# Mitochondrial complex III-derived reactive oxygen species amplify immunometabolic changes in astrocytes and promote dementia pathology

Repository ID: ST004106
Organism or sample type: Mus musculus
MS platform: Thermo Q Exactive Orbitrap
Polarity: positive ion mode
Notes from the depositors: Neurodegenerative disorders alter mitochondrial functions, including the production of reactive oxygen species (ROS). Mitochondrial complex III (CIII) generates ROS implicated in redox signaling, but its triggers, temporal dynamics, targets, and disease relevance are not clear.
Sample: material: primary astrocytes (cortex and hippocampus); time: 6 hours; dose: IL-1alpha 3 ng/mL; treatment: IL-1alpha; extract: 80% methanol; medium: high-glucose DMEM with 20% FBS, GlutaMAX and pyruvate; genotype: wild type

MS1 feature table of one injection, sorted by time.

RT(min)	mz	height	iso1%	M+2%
8.69	227.018	5.3e4	-	-
8.69	262.977	5.1e4	-	-
8.69	330.973	4.9e4	-	-
8.69	196.096	4.4e4	-	-
8.69	182.014	4.0e4	-	-
8.69	165.000	3.9e4	-	-
8.69	169.133	3.4e4	-	-
8.69	109.076	3.2e4	-	-
8.71	128.070	1.3e5	-	-
8.71	155.045	7.5e4	-	-
8.71	128.953	7.0e4	-	-
8.71	243.983	6.2e4	-	-
8.71	181.162	5.4e4	-	-
8.71	389.997	3.1e4	-	-
8.73	189.123	1.5e5	-	-
8.73	249.001	6.0e4	-	-
8.73	142.948	3.6e4	-	-
8.73	185.114	3.3e4	-	-
8.75	146.081	1.8e5	-	-
8.75	369.212	1.7e5	21	-
8.75	260.196	1.3e5	-	-
8.75	172.060	6.7e4	-	-
8.75	244.033	4.3e4	-	-
8.75	428.065	3.5e4	-	-
8.75	449.036	3.3e4	-	-
8.75	204.053	3.3e4	-	-
8.77	130.050	1.4e5	-	-
8.77	171.076	5.1e4	-	-
8.79	182.048	3.5e5	8	-
8.79	163.109	8.4e4	-	-
8.79	152.082	5.5e4	-	-
8.79	385.044	3.7e4	-	-
8.79	257.124	3.3e4	-	-
8.79	100.112	3.2e4	-	-
8.82	211.068	1.7e5	-	-
8.82	134.081	1.7e5	-	-
8.82	184.094	6.1e4	-	-
8.82	367.045	6.0e4	-	-
8.82	98.060	4.5e4	-	-
8.82	277.051	4.2e4	-	-
8.82	102.066	4.1e4	-	-
8.82	328.036	3.6e4	-	-
8.82	392.033	3.5e4	-	-
8.82	105.074	3.2e4	-	-
8.84	144.102	1.2e5	-	-
8.84	390.036	1.0e5	-	-
8.84	301.016	7.4e4	-	-
8.84	368.056	6.1e4	-	-
8.84	487.062	5.4e4	-	-
8.84	126.091	4.1e4	-	-
8.84	162.123	3.3e4	-	-
8.84	202.038	3.1e4	-	-
8.86	327.079	2.1e5	-	-
8.86	322.998	3.3e4	-	-
8.86	467.118	3.2e4	-	-
8.88	182.072	1.7e5	-	-
8.88	427.054	1.3e5	42	31
8.88	147.117	7.0e4	-	-
8.88	206.067	6.5e4	-	-
8.88	426.150	5.2e4	-	-
8.88	149.023	4.8e4	-	-
8.88	265.072	3.6e4	-	-
8.88	267.118	3.5e4	-	-
8.88	327.129	3.3e4	-	-
8.88	344.067	3.3e4	-	-
8.90	305.089	7.2e4	-	-
8.90	182.092	6.8e4	-	-
8.90	648.178	6.6e4	-	-
8.90	530.102	5.2e4	-	-
8.90	549.109	4.5e4	-	-
8.90	329.077	4.4e4	-	-
8.90	334.571	3.7e4	-	-
8.90	165.065	3.6e4	-	-
8.92	164.067	2.5e5	-	-
8.92	223.107	1.9e5	-	-
8.92	388.057	1.5e5	40	-
8.92	444.134	1.1e5	-	-
8.92	183.078	9.8e4	-	-
8.92	406.095	9.7e4	-	-
8.92	482.090	7.9e4	-	-
8.92	528.103	7.8e4	-	-
8.92	236.037	7.1e4	-	-
8.92	213.141	6.7e4	-	-
8.92	548.107	6.6e4	-	-
8.92	306.085	6.3e4	-	-
8.92	486.093	5.7e4	-	-
8.92	135.055	5.7e4	-	-
8.92	407.051	4.7e4	-	-
8.92	507.130	4.7e4	-	-
8.92	469.091	4.0e4	-	-
8.92	260.073	3.6e4	-	-
8.94	221.185	2.7e5	-	-
8.94	264.071	2.4e5	-	-
8.94	148.114	2.4e5	-	-
8.94	270.202	2.0e5	-	-
8.94	207.206	2.0e5	-	-
8.94	445.146	1.4e5	29	-
8.94	226.045	1.3e5	-	-
8.94	395.097	1.3e5	55	-
8.94	186.043	1.3e5	-	-
8.94	526.125	1.2e5	49	39
8.94	564.176	8.5e4	-	-
8.94	484.114	7.7e4	-	-
8.94	394.593	6.9e4	-	-
8.94	158.096	6.6e4	-	-
8.94	383.103	6.1e4	-	-
8.94	768.229	5.5e4	-	-
8.94	391.037	4.1e4	-	-
8.94	530.083	4.0e4	-	-
8.94	177.051	3.9e4	-	-
8.94	214.056	3.5e4	-	-
8.96	565.187	3.5e5	33	19
8.96	165.047	3.4e5	-	-
8.96	261.144	3.1e5	11	-
8.96	286.053	1.8e5	-	-
8.96	125.025	1.4e5	-	-
8.96	466.116	1.3e5	-	-
8.96	114.558	1.0e5	-	-
8.96	649.155	8.0e4	-	-
8.96	486.137	6.3e4	60	-
8.96	121.065	6.0e4	-	-
8.96	465.093	5.7e4	-	-
8.96	266.035	5.7e4	-	-
8.96	308.046	5.6e4	-	-
8.96	608.114	4.6e4	-	-
8.96	286.103	4.0e4	-	-
8.96	111.044	3.5e4	-	-
8.98	119.049	3.6e5	-	-
8.98	147.044	3.3e5	9	-
8.98	144.048	2.0e5	-	-
8.98	118.065	1.7e5	-	-
8.98	587.169	1.0e5	35	-
8.98	324.092	9.3e4	-	-
8.98	185.045	8.3e4	-	-
8.98	396.097	7.2e4	77	-
8.98	164.070	6.9e4	-	-
8.98	529.102	5.3e4	-	-
8.98	323.081	5.0e4	-	-
8.98	328.082	5.0e4	-	-
8.98	137.059	4.5e4	-	-
8.98	94.545	4.4e4	-	-
8.98	390.054	3.9e4	-	-
8.98	293.576	3.8e4	-	-
8.98	107.049	3.8e4	-	-
8.98	350.092	3.3e4	-	-
8.98	143.018	3.3e4	-	-
9.00	173.092	1.4e5	-	-
9.00	647.177	1.2e5	-	-
9.00	123.040	1.0e5	-	-
9.00	104.079	7.4e4	-	-
9.00	407.077	4.9e4	-	-
9.00	509.109	4.5e4	-	-
9.00	549.062	4.5e4	-	-
9.00	409.030	4.1e4	-	-
9.00	387.078	3.3e4	-	-
9.00	186.076	3.3e4	-	-
9.00	547.082	3.3e4	-	-
9.00	195.087	3.2e4	-	-
9.02	102.128	2.1e5	-	-
9.02	206.102	8.0e4	-	-
9.02	227.076	5.7e4	-	-
9.02	164.143	4.9e4	-	-
9.02	445.052	3.2e4	-	-
9.04	228.097	2.6e5	-	-
9.04	203.052	2.4e5	-	-
9.04	181.028	2.2e5	-	-
9.04	217.154	1.9e5	-	-
9.04	267.107	1.6e5	-	-
9.04	209.078	1.3e5	-	-
9.04	342.043	6.5e4	-	-
9.04	156.102	5.2e4	-	-
9.04	266.108	4.7e4	-	-
9.04	139.086	4.3e4	-	-
9.04	405.072	3.9e4	-	-
9.04	169.079	3.6e4	-	-
9.04	137.065	3.3e4	-	-
9.06	122.081	1.5e5	-	-
9.06	386.077	1.1e5	-	-
9.06	206.087	6.1e4	-	-
9.06	326.056	5.5e4	-	-
9.06	450.057	4.7e4	-	-
9.06	218.027	4.3e4	-	-
9.06	161.092	4.3e4	-	-
9.06	259.190	4.1e4	-	-
9.06	123.074	4.1e4	-	-
9.06	250.050	3.7e4	-	-
9.06	147.055	3.5e4	-	-
9.06	278.035	3.5e4	-	-
9.06	325.073	3.1e4	-	-
9.08	244.094	4.2e4	-	-
9.08	166.064	3.2e4	-	-
9.10	94.045	3.4e5	-	-
9.10	200.996	2.4e5	-	-
9.10	202.056	2.4e5	-	-
9.10	197.001	1.7e5	-	-
9.10	309.059	1.6e5	-	-
9.10	310.042	6.2e4	-	-
9.10	95.044	5.5e4	-	-
9.10	206.069	5.4e4	-	-
9.10	313.018	5.0e4	-	-
